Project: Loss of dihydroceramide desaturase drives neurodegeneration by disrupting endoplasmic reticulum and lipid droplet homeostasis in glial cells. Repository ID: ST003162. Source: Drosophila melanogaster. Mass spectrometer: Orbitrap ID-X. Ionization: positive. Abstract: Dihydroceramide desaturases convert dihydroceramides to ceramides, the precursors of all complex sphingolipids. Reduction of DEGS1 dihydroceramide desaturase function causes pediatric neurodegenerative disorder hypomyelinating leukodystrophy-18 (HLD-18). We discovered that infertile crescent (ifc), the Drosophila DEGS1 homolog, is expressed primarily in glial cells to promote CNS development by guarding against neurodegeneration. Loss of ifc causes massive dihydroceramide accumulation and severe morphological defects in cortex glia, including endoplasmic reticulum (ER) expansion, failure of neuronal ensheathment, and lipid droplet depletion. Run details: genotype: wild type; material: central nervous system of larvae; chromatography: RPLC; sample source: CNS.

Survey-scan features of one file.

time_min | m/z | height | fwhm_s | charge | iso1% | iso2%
13.06 | 503.887 | 1.4e5 | 8 | 2 | 57 | -
13.06 | 590.481 | 1.4e5 | 5 | 1 | 34 | -
13.06 | 613.470 | 1.3e5 | 6 | 1 | 33 | -
13.06 | 1006.766 | 1.2e5 | 6 | 1 | 63 | 19
13.06 | 604.497 | 9.1e4 | 5 | - | - | -
13.06 | 939.595 | 7.9e4 | 5 | 1 | 58 | 26
13.06 | 1031.463 | 6.9e4 | 5 | 1 | 52 | 22
13.06 | 961.651 | 6.9e4 | 4 | - | - | -
13.06 | 829.427 | 6.6e4 | 6 | 1 | 41 | -
13.06 | 1053.445 | 6.1e4 | 5 | 1 | 58 | -
13.06 | 851.409 | 5.2e4 | 5 | 1 | 43 | -
13.06 | 675.445 | 7.3e4 | 6 | 1 | 42 | -
13.15 | 758.473 | 5.5e4 | 6 | 1 | 49 | -
13.16 | 738.497 | 6.1e4 | 7 | 1 | 20 | -
13.16 | 750.504 | 6.8e4 | 7 | 1 | 39 | -
13.17 | 253.239 | 8.0e4 | 11 | - | - | -
13.20 | 736.512 | 7.1e4 | 5 | 1 | 45 | -
13.20 | 670.525 | 1.0e5 | 6 | - | - | -
13.22 | 780.479 | 1.1e5 | 6 | 1 | 53 | 11
13.22 | 671.529 | 4.4e4 | 5 | - | - | -
13.25 | 760.503 | 8.6e4 | 6 | - | - | -
13.29 | 879.578 | 1.9e5 | 6 | 1 | 27 | -
13.29 | 787.596 | 7.0e4 | 7 | - | - | -
13.29 | 1075.426 | 6.6e4 | 6 | 1 | 50 | -
13.29 | 376.313 | 5.7e4 | 7 | 2 | 63 | -
13.29 | 1054.448 | 4.4e4 | 6 | - | - | -
13.30 | 877.481 | 1.9e5 | 6 | - | - | -
13.30 | 751.620 | 1.8e5 | 7 | 1 | 48 | 13
13.30 | 1031.463 | 1.4e5 | 6 | 1 | 48 | -
13.30 | 920.622 | 4.9e4 | 6 | 1 | 56 | 14
13.30 | 934.638 | 4.3e4 | 6 | - | - | -
13.31 | 1053.445 | 1.2e5 | 5 | - | - | -
13.31 | 871.466 | 5.7e4 | 6 | - | - | -
13.33 | 878.485 | 8.1e4 | 6 | 1 | 32 | -
13.35 | 750.559 | 7.4e4 | 7 | 1 | 58 | 15
13.35 | 708.512 | 4.5e4 | 7 | 1 | 44 | -
13.42 | 861.498 | 4.3e4 | 7 | 1 | 70 | -
13.43 | 974.465 | 6.9e4 | 7 | 1 | 47 | 18
13.44 | 952.484 | 1.2e5 | 7 | 1 | 48 | 15
13.47 | 716.522 | 4.5e4 | 9 | - | - | -
13.49 | 690.551 | 4.6e4 | 6 | 1 | 51 | -
13.50 | 780.478 | 9.0e4 | 7 | 1 | 52 | -
13.52 | 760.503 | 6.6e4 | 7 | 1 | 17 | -
13.55 | 903.497 | 2.5e5 | 6 | 1 | 39 | 14
13.55 | 762.528 | 1.9e5 | 5 | 1 | 43 | 12
13.55 | 1057.478 | 1.7e5 | 6 | 1 | 52 | 16
13.55 | 897.482 | 7.4e4 | 6 | - | - | -
13.55 | 1101.442 | 6.9e4 | 7 | 1 | 58 | 20
13.55 | 946.638 | 6.2e4 | 6 | 1 | 70 | -
13.55 | 960.653 | 5.9e4 | 6 | 1 | 79 | -
13.55 | 1233.442 | 4.6e4 | 6 | 1 | 52 | -
13.55 | 988.474 | 4.6e4 | 7 | 1 | 50 | -
13.55 | 1260.781 | 4.5e4 | 6 | 1 | 56 | -
13.55 | 1255.424 | 4.4e4 | 7 | 1 | 59 | 29
13.55 | 1095.427 | 4.3e4 | 6 | - | - | -
13.56 | 1079.460 | 1.1e5 | 7 | 1 | 54 | 20
13.59 | 654.530 | 8.4e4 | 5 | 1 | 39 | -
13.59 | 592.461 | 4.4e4 | 5 | 1 | 41 | -
13.59 | 626.499 | 1.4e5 | 5 | 1 | 40 | -
13.59 | 708.457 | 1.3e5 | 6 | 1 | 46 | 11
13.60 | 547.403 | 6.4e4 | 4 | 1 | 29 | -
13.60 | 529.392 | 6.3e4 | 10 | 1 | 37 | -
13.60 | 574.450 | 4.8e4 | 8 | 1 | 39 | -
13.60 | 652.515 | 4.4e4 | 5 | 1 | 43 | -
13.65 | 327.895 | 6.7e4 | 9 | - | - | -
13.66 | 642.210 | 9.4e4 | 5 | 1 | 52 | 42
13.72 | 741.549 | 1.3e5 | 4 | 1 | 19 | -
13.72 | 726.530 | 5.6e4 | 4 | 1 | 55 | -
13.74 | 698.499 | 3.3e5 | 5 | 1 | 50 | 14
13.74 | 828.476 | 2.3e5 | 6 | 1 | 50 | 16
13.74 | 740.546 | 2.2e5 | 4 | - | - | -
13.74 | 829.570 | 2.1e5 | 6 | 1 | 53 | 16
13.74 | 982.458 | 1.8e5 | 6 | 1 | 56 | 16
13.74 | 670.468 | 1.7e5 | 5 | 1 | 35 | 10
13.74 | 960.476 | 1.3e5 | 5 | 1 | 47 | 18
13.74 | 1004.439 | 1.2e5 | 6 | 1 | 60 | 17
13.74 | 1026.421 | 7.8e4 | 6 | 1 | 55 | -
13.74 | 822.460 | 7.5e4 | 6 | 1 | 38 | 18
13.74 | 754.561 | 6.6e4 | 4 | 1 | 48 | 18
13.74 | 885.633 | 5.3e4 | 6 | 1 | 54 | -
13.74 | 1158.421 | 5.2e4 | 5 | - | - | -
13.74 | 913.453 | 5.1e4 | 6 | 1 | 63 | -
13.74 | 1180.403 | 4.5e4 | 6 | - | - | -
13.75 | 338.342 | 2.0e5 | 109 | - | - | -
13.75 | 871.617 | 6.1e4 | 6 | 1 | 55 | -
13.77 | 836.624 | 4.9e4 | 5 | - | - | -
13.78 | 762.438 | 5.1e4 | 8 | - | - | -
13.80 | 853.424 | 1.8e5 | 5 | 1 | 33 | -
13.80 | 1417.001 | 1.1e5 | 5 | 1 | 85 | -
13.80 | 838.606 | 8.5e4 | 4 | 1 | 43 | -
13.80 | 671.453 | 5.4e4 | 6 | 1 | 42 | -
13.80 | 474.467 | 5.1e4 | 5 | 1 | 24 | -
13.80 | 745.448 | 4.7e4 | 5 | - | - | -
13.80 | 985.424 | 4.3e4 | 2 | 1 | 34 | -
13.80 | 762.528 | 2.7e5 | 5 | 1 | 44 | 13
13.80 | 831.442 | 2.7e5 | 6 | 1 | 38 | -
13.80 | 802.536 | 1.7e5 | 6 | 1 | 55 | 19
13.80 | 1265.985 | 1.7e5 | 3 | 1 | 80 | 34
13.80 | 615.486 | 1.4e5 | 5 | 1 | 30 | -
13.80 | 1006.766 | 1.4e5 | 6 | 1 | 80 | -
13.80 | 809.460 | 1.1e5 | 6 | 1 | 49 | -
13.80 | 573.488 | 1.1e5 | 5 | - | - | -
13.80 | 720.601 | 9.3e4 | 5 | 1 | 44 | -
13.80 | 734.617 | 8.9e4 | 5 | 1 | 51 | -
13.80 | 696.541 | 8.3e4 | 5 | - | - | -
13.80 | 875.406 | 7.7e4 | 8 | 1 | 46 | -
13.80 | 824.591 | 6.8e4 | 3 | 1 | 53 | -
13.80 | 745.502 | 6.6e4 | 5 | - | - | -
13.80 | 717.449 | 6.3e4 | 5 | 1 | 38 | -
13.80 | 1007.406 | 6.1e4 | 5 | 1 | 40 | -
13.80 | 1270.832 | 6.0e4 | 3 | 1 | 75 | 41
13.80 | 1287.966 | 5.8e4 | 2 | 1 | 66 | -
13.80 | 415.212 | 5.8e4 | 22 | - | - | -
13.80 | 847.408 | 5.1e4 | 5 | 1 | 42 | -
13.80 | 869.390 | 5.1e4 | 8 | - | - | -
13.80 | 978.499 | 4.9e4 | 7 | 1 | 47 | -
13.81 | 790.559 | 5.4e4 | 6 | 1 | 50 | -
13.81 | 1029.388 | 4.6e4 | 8 | 1 | 48 | -
13.83 | 1344.980 | 1.0e5 | 5 | 1 | 91 | 41
13.83 | 762.576 | 8.7e4 | 4 | 1 | 49 | -
13.83 | 503.887 | 8.0e4 | 7 | 2 | 72 | -
13.83 | 748.560 | 6.7e4 | 4 | 1 | 49 | -
13.83 | 799.596 | 6.2e4 | 5 | - | - | -
13.83 | 574.491 | 5.2e4 | 5 | - | - | -
13.84 | 767.484 | 4.6e4 | 6 | 1 | 58 | -
13.85 | 813.612 | 5.1e4 | 7 | 1 | 58 | -
13.85 | 888.455 | 7.2e4 | 5 | - | - | -
13.85 | 900.677 | 6.7e4 | 5 | 1 | 65 | -
13.86 | 756.455 | 1.3e5 | 6 | 1 | 45 | 14
13.86 | 932.419 | 6.7e4 | 6 | 1 | 56 | -
13.87 | 910.437 | 1.2e5 | 5 | 1 | 44 | -
13.87 | 902.468 | 1.1e5 | 8 | 1 | 40 | -
13.87 | 571.472 | 8.8e4 | 6 | 1 | 49 | -
13.87 | 954.401 | 5.2e4 | 6 | 1 | 32 | -
13.87 | 561.430 | 9.1e4 | 5 | 1 | 25 | -
13.87 | 590.481 | 6.7e4 | 5 | 1 | 44 | -
13.87 | 924.450 | 5.1e4 | 8 | 1 | 45 | -
13.87 | 811.482 | 4.9e4 | 6 | 1 | 44 | -
13.88 | 618.513 | 2.2e5 | 6 | 1 | 50 | 8
13.88 | 575.445 | 9.1e4 | 5 | 1 | 29 | -
13.89 | 539.374 | 1.1e5 | 6 | 1 | 33 | -
13.92 | 823.604 | 1.4e5 | 6 | 1 | 45 | -
13.94 | 253.239 | 8.7e4 | 11 | - | - | -
13.95 | 549.488 | 2.1e5 | 6 | 1 | 34 | 9
13.95 | 809.517 | 2.1e5 | 6 | 1 | 45 | 13
13.95 | 831.499 | 1.8e5 | 7 | 1 | 60 | 16
13.95 | 854.576 | 1.4e5 | 6 | 1 | 47 | 14
13.95 | 742.538 | 1.1e5 | 7 | 1 | 48 | 11
13.95 | 853.481 | 6.6e4 | 6 | 1 | 45 | -
13.95 | 1007.463 | 4.5e4 | 6 | - | - | -
13.97 | 652.515 | 4.4e4 | 6 | - | - | -
13.98 | 724.515 | 1.9e5 | 6 | 1 | 49 | 13
13.98 | 766.562 | 1.5e5 | 6 | 1 | 54 | 16
13.98 | 696.483 | 1.2e5 | 6 | 1 | 52 | 13
13.98 | 611.508 | 6.0e4 | 6 | 1 | 19 | -
13.98 | 780.577 | 4.5e4 | 6 | 1 | 57 | -
14.00 | 610.504 | 1.5e5 | 6 | - | - | -
14.00 | 582.473 | 1.3e5 | 6 | 1 | 32 | -
14.04 | 418.881 | 2.2e5 | 16 | - | - | -
14.04 | 440.863 | 1.6e5 | 12 | - | - | -
14.04 | 636.460 | 1.0e5 | 7 | 1 | 45 | -
14.04 | 462.845 | 8.5e4 | 12 | - | - | -
14.04 | 594.845 | 8.1e4 | 14 | - | - | -
14.04 | 434.846 | 7.8e4 | 13 | - | - | -
14.04 | 327.895 | 6.7e4 | 16 | - | - | -
14.04 | 616.827 | 6.7e4 | 12 | - | - | -
14.04 | 264.899 | 6.5e4 | 12 | - | - | -
14.05 | 225.207 | 1.5e5 | 16 | - | - | -
14.05 | 792.598 | 1.1e5 | 5 | 1 | 48 | 15
14.05 | 788.544 | 1.1e5 | 6 | 1 | 49 | 13
14.05 | 412.864 | 8.3e4 | 15 | - | - | -
14.05 | 456.828 | 4.8e4 | 11 | - | - | -
14.05 | 612.483 | 6.1e4 | 5 | - | - | -
14.05 | 570.458 | 4.5e4 | 83 | - | - | -
14.09 | 730.507 | 1.0e5 | 4 | - | - | -
14.09 | 1057.424 | 4.7e4 | 7 | - | - | -
14.10 | 950.465 | 2.8e5 | 6 | - | - | -
14.10 | 754.526 | 2.3e5 | 6 | 1 | 14 | -
14.10 | 838.501 | 1.4e5 | 5 | - | - | -
14.10 | 972.447 | 1.2e5 | 7 | - | - | -
14.10 | 906.502 | 1.2e5 | 6 | - | - | -
14.10 | 831.658 | 1.1e5 | 7 | 1 | 56 | 23
14.10 | 1126.429 | 9.5e4 | 5 | 1 | 50 | -
14.10 | 851.492 | 8.7e4 | 4 | 2 | 83 | -
14.10 | 831.480 | 5.1e4 | 5 | 1 | 46 | -
14.11 | 768.494 | 1.2e5 | 7 | 1 | 52 | -
14.11 | 1104.447 | 6.8e4 | 7 | - | - | -
14.11 | 774.575 | 2.2e5 | 5 | 1 | 51 | 16
14.11 | 856.650 | 1.8e5 | 5 | 1 | 71 | 15
14.11 | 862.484 | 4.7e4 | 4 | - | - | -
14.11 | 815.494 | 4.7e4 | 6 | - | - | -
14.12 | 837.497 | 2.7e5 | 6 | - | - | -
14.12 | 789.594 | 1.6e5 | 6 | - | - | -
14.12 | 820.507 | 1.6e5 | 6 | 1 | 45 | -
14.12 | 817.643 | 1.3e5 | 8 | 1 | 64 | 16
14.12 | 951.469 | 1.3e5 | 6 | 1 | 27 | -
14.12 | 731.575 | 1.0e5 | 3 | - | - | -
14.12 | 944.450 | 7.8e4 | 8 | 1 | 48 | 26
14.12 | 973.451 | 7.3e4 | 6 | - | - | -
14.12 | 1106.293 | 6.8e4 | 2 | 2 | 71 | -
14.12 | 741.528 | 6.7e4 | 5 | 2 | 82 | -
14.12 | 907.505 | 6.1e4 | 6 | - | - | -
14.12 | 1149.413 | 4.5e4 | 5 | - | - | -
14.13 | 810.478 | 5.0e4 | 8 | - | - | -
14.14 | 753.021 | 1.4e5 | 5 | - | - | -
14.14 | 814.490 | 1.3e5 | 5 | - | - | -
14.14 | 756.478 | 1.2e5 | 7 | 1 | 52 | -
14.14 | 786.609 | 1.1e5 | 4 | 1 | 40 | -
14.14 | 734.550 | 1.0e5 | 8 | - | - | -
14.14 | 966.432 | 8.7e4 | 5 | - | - | -
14.14 | 859.475 | 5.8e4 | 5 | - | - | -
14.14 | 862.985 | 5.3e4 | 5 | - | - | -
14.14 | 1142.396 | 4.5e4 | 5 | 1 | 54 | -
14.14 | 882.477 | 4.5e4 | 6 | - | - | -
14.14 | 1170.392 | 4.5e4 | 6 | 1 | 41 | -
14.14 | 778.460 | 4.4e4 | 7 | - | - | -
14.14 | 1148.410 | 5.9e4 | 6 | - | - | -
14.16 | 605.436 | 7.3e4 | 6 | - | - | -
14.16 | 662.485 | 6.1e4 | 3 | - | - | -
14.16 | 650.481 | 4.8e4 | 5 | - | - | -
14.16 | 692.540 | 5.6e4 | 5 | - | - | -
14.17 | 677.522 | 5.7e4 | 6 | - | - | -
14.19 | 625.411 | 3.3e5 | 6 | 1 | 43 | -
14.19 | 554.442 | 2.7e5 | 6 | 1 | 37 | -
14.19 | 661.482 | 2.4e5 | 5 | - | - | -
14.19 | 647.466 | 1.7e5 | 5 | 1 | 28 | -
14.19 | 676.518 | 1.4e5 | 5 | - | - | -
14.19 | 652.515 | 1.3e5 | 5 | 1 | 39 | -
14.19 | 1468.037 | 7.2e4 | 6 | - | - | -
14.19 | 680.546 | 6.4e4 | 5 | 1 | 36 | -
14.19 | 839.627 | 6.1e4 | 5 | 1 | 55 | -
14.19 | 700.427 | 4.9e4 | 2 | - | - | -
14.20 | 768.554 | 1.5e5 | 8 | 1 | 46 | 12
14.20 | 825.612 | 5.7e4 | 6 | - | - | -
14.21 | 751.619 | 1.8e5 | 7 | 1 | 47 | -
14.21 | 958.434 | 6.6e4 | 5 | 1 | 33 | -
14.21 | 782.471 | 1.1e5 | 6 | 1 | 51 | 16
14.21 | 597.488 | 5.0e4 | 6 | 1 | 60 | -
14.21 | 914.470 | 5.0e4 | 6 | 1 | 57 | -
14.22 | 936.452 | 8.4e4 | 6 | 1 | 57 | 18
14.23 | 1469.040 | 7.2e4 | 5 | - | - | -
14.24 | 803.243 | 1.2e5 | 6 | - | - | -
14.24 | 804.244 | 1.1e5 | 4 | - | - | -
14.25 | 694.523 | 7.2e4 | 5 | 1 | 38 | -
14.25 | 464.446 | 5.0e4 | 6 | 1 | 45 | -
14.26 | 804.264 | 3.2e5 | 6 | 1 | 80 | 58
14.26 | 805.241 | 6.5e4 | 5 | 1 | 45 | -
14.27 | 684.458 | 2.7e5 | 6 | 1 | 37 | -
14.27 | 672.541 | 1.8e5 | 6 | 1 | 44 | -
14.27 | 706.439 | 9.5e4 | 6 | 1 | 33 | -
14.27 | 860.421 | 7.4e4 | 6 | 1 | 39 | -
14.27 | 882.403 | 4.4e4 | 5 | - | - | -
14.30 | 521.456 | 8.1e4 | 7 | - | - | -
14.30 | 1077.442 | 7.9e4 | 7 | 1 | 61 | -
14.30 | 665.485 | 7.3e4 | 6 | - | - | -
14.30 | 1297.988 | 4.9e4 | 5 | - | - | -
14.30 | 1049.445 | 4.3e4 | 7 | 1 | 47 | -
14.31 | 1033.478 | 1.9e5 | 5 | 1 | 50 | 17
14.31 | 1055.460 | 1.5e5 | 6 | 1 | 50 | 18
14.31 | 873.482 | 1.2e5 | 5 | 1 | 57 | -
14.31 | 922.638 | 9.9e4 | 4 | 1 | 49 | 38
14.31 | 936.653 | 7.8e4 | 5 | 1 | 56 | 25
14.31 | 1011.497 | 6.7e4 | 4 | 1 | 40 | 21
14.32 | 879.497 | 3.2e5 | 6 | 1 | 48 | 18
14.32 | 964.474 | 5.7e4 | 7 | 1 | 51 | 25
14.32 | 228.196 | 4.9e4 | 28 | - | - | -
14.32 | 941.467 | 4.6e4 | 5 | 1 | 50 | -
14.32 | 1071.426 | 5.3e4 | 6 | 1 | 45 | -
14.32 | 1099.424 | 4.3e4 | 7 | - | - | -
14.37 | 748.572 | 2.0e5 | 4 | 1 | 44 | 13
14.37 | 700.491 | 1.7e5 | 6 | 1 | 50 | -
14.37 | 460.269 | 1.3e5 | 26 | 1 | 28 | -
14.37 | 1002.421 | 8.3e4 | 5 | 1 | 45 | -
14.37 | 608.489 | 6.5e4 | 5 | 1 | 55 | -
14.37 | 902.575 | 5.5e4 | 6 | - | - | -
14.37 | 892.541 | 4.8e4 | 23 | - | - | -
14.37 | 657.494 | 4.7e4 | 6 | 1 | 34 | -
14.38 | 936.476 | 1.0e5 | 6 | - | - | -
14.38 | 805.479 | 9.9e4 | 6 | 1 | 24 | -
14.39 | 861.632 | 4.5e4 | 6 | - | - | -
14.39 | 889.454 | 4.4e4 | 7 | 1 | 40 | -
14.40 | 804.476 | 2.2e5 | 5 | - | - | -
14.40 | 805.570 | 2.2e5 | 7 | 1 | 45 | -
14.40 | 958.458 | 1.7e5 | 5 | 1 | 44 | 16
14.40 | 980.440 | 1.3e5 | 5 | 1 | 39 | -
14.40 | 798.461 | 6.9e4 | 6 | - | - | -
14.40 | 274.274 | 5.9e4 | 84 | - | - | -
14.40 | 937.480 | 5.1e4 | 8 | - | - | -
14.40 | 826.458 | 4.8e4 | 5 | - | - | -
14.40 | 226.180 | 4.3e4 | 9 | - | - | -
14.41 | 792.568 | 6.8e4 | 91 | - | - | -
14.41 | 847.617 | 5.4e4 | 6 | - | - | -
14.44 | 956.505 | 7.8e4 | 7 | - | - | -
14.44 | 1130.462 | 7.4e4 | 2 | 1 | 27 | -
14.44 | 1168.411 | 5.5e4 | 2 | - | - | -
14.44 | 767.562 | 5.4e4 | 3 | - | - | -
14.44 | 757.589 | 1.6e5 | 8 | - | - | -
14.45 | 279.093 | 5.6e4 | 48 | - | - | -
14.46 | 976.481 | 3.3e5 | 5 | 1 | 53 | 10
14.46 | 742.583 | 3.2e5 | 4 | 1 | 44 | 10
14.46 | 794.509 | 2.6e5 | 6 | 1 | 44 | -
14.46 | 566.478 | 2.4e5 | 2 | 1 | 26 | -
14.46 | 840.506 | 2.1e5 | 3 | 1 | 45 | -
14.46 | 846.523 | 1.8e5 | 6 | 1 | 59 | 25
14.46 | 660.489 | 1.7e5 | 2 | - | - | -
14.46 | 775.527 | 1.4e5 | 2 | 2 | 66 | -
14.46 | 253.239 | 1.4e5 | 2 | - | - | -
14.46 | 448.291 | 1.3e5 | 3 | - | - | -
14.46 | 530.348 | 1.3e5 | 23 | - | - | -
14.46 | 1152.444 | 1.3e5 | 2 | - | - | -
14.46 | 484.385 | 1.3e5 | 2 | - | - | -
14.46 | 431.384 | 1.1e5 | 34 | - | - | -
14.46 | 743.484 | 1.1e5 | 5 | 1 | 54 | -
14.46 | 767.543 | 1.1e5 | 3 | 2 | 147 | -
14.46 | 810.022 | 1.1e5 | 3 | 2 | 62 | -
14.46 | 857.495 | 1.0e5 | 3 | - | - | -
14.46 | 1156.308 | 1.0e5 | 2 | 2 | 129 | -
14.46 | 572.437 | 9.4e4 | 42 | - | - | -
14.46 | 468.389 | 9.2e4 | 2 | - | - | -
14.46 | 874.499 | 8.5e4 | 3 | - | - | -
14.46 | 526.431 | 8.2e4 | 3 | - | - | -
14.46 | 878.009 | 8.0e4 | 3 | - | - | -
14.46 | 440.358 | 7.9e4 | 2 | - | - | -
14.46 | 880.619 | 7.8e4 | 2 | 1 | 28 | -
14.46 | 788.478 | 7.5e4 | 2 | - | - | -
14.46 | 470.420 | 7.5e4 | 2 | - | - | -
14.46 | 482.405 | 7.3e4 | 20 | - | - | -
14.46 | 614.484 | 7.1e4 | 2 | - | - | -
14.46 | 1244.791 | 7.0e4 | 2 | - | - | -
14.46 | 472.436 | 6.7e4 | 2 | - | - | -
14.46 | 829.643 | 6.7e4 | 4 | - | - | -
14.46 | 908.493 | 6.3e4 | 6 | - | - | -
14.46 | 1477.047 | 6.2e4 | 3 | 1 | 93 | -
14.46 | 672.410 | 6.2e4 | 2 | - | - | -
14.46 | 810.557 | 6.0e4 | 4 | - | - | -
14.46 | 817.642 | 5.7e4 | 3 | - | - | -
14.46 | 339.345 | 5.7e4 | 13 | - | - | -
14.46 | 432.280 | 5.7e4 | 2 | - | - | -
14.46 | 808.604 | 5.5e4 | 2 | - | - | -
14.46 | 336.326 | 5.4e4 | 3 | - | - | -
14.46 | 658.509 | 5.2e4 | 3 | - | - | -
14.46 | 914.510 | 5.1e4 | 5 | - | - | -
14.46 | 656.400 | 5.0e4 | 2 | - | - | -
14.46 | 593.943 | 4.8e4 | 3 | - | - | -
14.46 | 968.673 | 4.8e4 | 3 | - | - | -
14.46 | 559.393 | 4.7e4 | 3 | - | - | -
14.46 | 539.450 | 4.5e4 | 7 | - | - | -
14.46 | 779.037 | 1.6e5 | 4 | 1 | 23 | -
14.46 | 932.517 | 1.2e5 | 5 | - | - | -
14.46 | 716.437 | 5.5e4 | 3 | - | - | -
14.46 | 496.421 | 5.4e4 | 4 | - | - | -
14.46 | 512.416 | 4.3e4 | 100 | - | - | -
14.47 | 882.666 | 1.3e5 | 4 | 1 | 65 | -
14.47 | 970.465 | 1.3e5 | 3 | - | - | -
14.47 | 748.541 | 1.1e5 | 12 | - | - | -
14.47 | 998.463 | 1.1e5 | 5 | 1 | 71 | -
14.47 | 721.501 | 1.0e5 | 5 | 1 | 71 | -
14.47 | 766.558 | 1.0e5 | 6 | - | - | -
14.47 | 1486.081 | 9.9e4 | 2 | 1 | 98 | -
14.47 | 836.494 | 9.7e4 | 5 | 1 | 81 | -
14.47 | 754.537 | 8.5e4 | 2 | - | - | -
14.47 | 1145.317 | 6.7e4 | 3 | 2 | 108 | -
14.47 | 866.516 | 6.6e4 | 2 | - | - | -
14.47 | 452.394 | 5.7e4 | 3 | - | - | -
14.47 | 864.010 | 5.1e4 | 2 | - | - | -
14.47 | 1174.425 | 5.0e4 | 5 | - | - | -
14.47 | 876.509 | 4.7e4 | 3 | - | - | -
14.47 | 710.491 | 4.5e4 | 16 | - | - | -
14.47 | 702.535 | 4.5e4 | 2 | - | - | -
14.47 | 603.419 | 4.4e4 | 3 | - | - | -
14.48 | 877.508 | 6.9e4 | 5 | - | - | -
14.48 | 992.447 | 4.7e4 | 6 | - | - | -
14.50 | 885.536 | 1.7e5 | 6 | - | - | -
14.50 | 948.653 | 1.2e5 | 5 | - | - | -
14.50 | 933.520 | 1.1e5 | 5 | - | - | -
14.50 | 538.446 | 1.0e5 | 6 | - | - | -
14.50 | 836.594 | 8.1e4 | 7 | 1 | 36 | -
14.50 | 886.588 | 8.1e4 | 3 | - | - | -
14.50 | 967.481 | 7.5e4 | 2 | 1 | 22 | -
14.50 | 1220.299 | 6.4e4 | 2 | - | - | -
14.50 | 515.366 | 6.3e4 | 2 | - | - | -
14.50 | 424.363 | 6.1e4 | 2 | - | - | -
14.50 | 369.306 | 5.7e4 | 5 | - | - | -
14.50 | 1235.457 | 5.0e4 | 2 | - | - | -
14.50 | 425.363 | 4.7e4 | 3 | - | - | -
14.50 | 661.492 | 4.7e4 | 6 | - | - | -
14.50 | 1466.017 | 6.1e4 | 3 | - | - | -
14.51 | 1444.035 | 2.7e5 | 5 | 1 | 93 | 54
14.51 | 547.472 | 2.1e5 | 11 | 1 | 37 | -
14.51 | 737.604 | 1.8e5 | 8 | 1 | 44 | -
14.51 | 899.497 | 1.1e5 | 6 | 1 | 54 | -
14.51 | 1375.973 | 8.8e4 | 5 | 1 | 72 | 31
14.51 | 1081.475 | 7.9e4 | 8 | - | - | -
14.51 | 1186.780 | 7.8e4 | 7 | 1 | 55 | -
14.51 | 962.669 | 7.2e4 | 6 | 1 | 76 | -
14.51 | 865.458 | 7.0e4 | 6 | - | - | -
14.51 | 757.608 | 5.9e4 | 8 | - | - | -
14.52 | 1059.493 | 1.4e5 | 6 | 1 | 57 | 19
14.52 | 906.516 | 1.2e5 | 7 | 1 | 30 | -
14.52 | 887.440 | 6.6e4 | 9 | - | - | -
